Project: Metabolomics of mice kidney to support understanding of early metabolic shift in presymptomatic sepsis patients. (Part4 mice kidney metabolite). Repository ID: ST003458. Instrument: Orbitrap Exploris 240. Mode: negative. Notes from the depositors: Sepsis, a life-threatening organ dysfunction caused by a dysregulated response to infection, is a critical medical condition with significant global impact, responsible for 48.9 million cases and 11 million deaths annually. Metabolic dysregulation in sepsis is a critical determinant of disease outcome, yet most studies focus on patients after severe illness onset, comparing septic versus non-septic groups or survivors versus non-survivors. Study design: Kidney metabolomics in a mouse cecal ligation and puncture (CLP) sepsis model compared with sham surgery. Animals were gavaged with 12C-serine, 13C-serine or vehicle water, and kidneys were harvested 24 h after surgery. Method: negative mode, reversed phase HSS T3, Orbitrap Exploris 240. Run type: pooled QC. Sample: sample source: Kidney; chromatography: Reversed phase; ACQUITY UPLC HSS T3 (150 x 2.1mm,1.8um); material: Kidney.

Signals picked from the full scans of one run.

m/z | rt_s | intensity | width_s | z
380.157 | 346 | 6.5e4 | 3 | -
882.014 | 346 | 6.1e4 | 3 | -
279.135 | 346 | 3.2e5 | 3 | -
277.119 | 346 | 1.5e5 | 6 | -
232.119 | 346 | 1.3e5 | 3 | -
273.109 | 346 | 9.4e4 | 3 | -
344.965 | 347 | 3.0e5 | 4 | -
317.020 | 347 | 2.7e5 | 4 | -
421.209 | 347 | 1.7e5 | 3 | -
471.294 | 347 | 1.1e5 | 3 | -
301.026 | 347 | 1.1e5 | 3 | -
329.998 | 347 | 9.7e4 | 4 | -
304.996 | 347 | 8.5e4 | 3 | -
290.115 | 347 | 8.3e4 | 3 | -
378.945 | 347 | 8.1e4 | 4 | -
407.924 | 347 | 6.4e4 | 3 | -
402.980 | 347 | 5.7e4 | 3 | -
308.989 | 348 | 4.0e5 | 4 | -
709.237 | 348 | 3.8e5 | 3 | -
710.242 | 348 | 3.4e5 | 3 | -
162.982 | 348 | 3.4e5 | 9 | -
272.023 | 348 | 3.3e5 | 3 | -
281.099 | 348 | 3.2e5 | 3 | -
318.029 | 348 | 2.9e5 | 3 | -
254.080 | 348 | 2.1e5 | 3 | -
461.172 | 348 | 2.0e5 | 3 | -
529.107 | 348 | 1.8e5 | 3 | -
146.082 | 348 | 1.7e5 | 3 | -
445.200 | 348 | 1.7e5 | 3 | -
244.100 | 348 | 1.7e5 | 3 | -
194.046 | 348 | 1.6e5 | 3 | -
286.091 | 348 | 1.6e5 | 3 | -
507.131 | 348 | 1.5e5 | 3 | -
288.067 | 348 | 1.4e5 | 4 | -
530.168 | 348 | 1.3e5 | 3 | -
459.196 | 348 | 1.3e5 | 3 | -
417.953 | 348 | 1.2e5 | 3 | -
313.026 | 348 | 1.2e5 | 3 | -
366.982 | 348 | 1.1e5 | 3 | -
256.077 | 348 | 1.0e5 | 3 | -
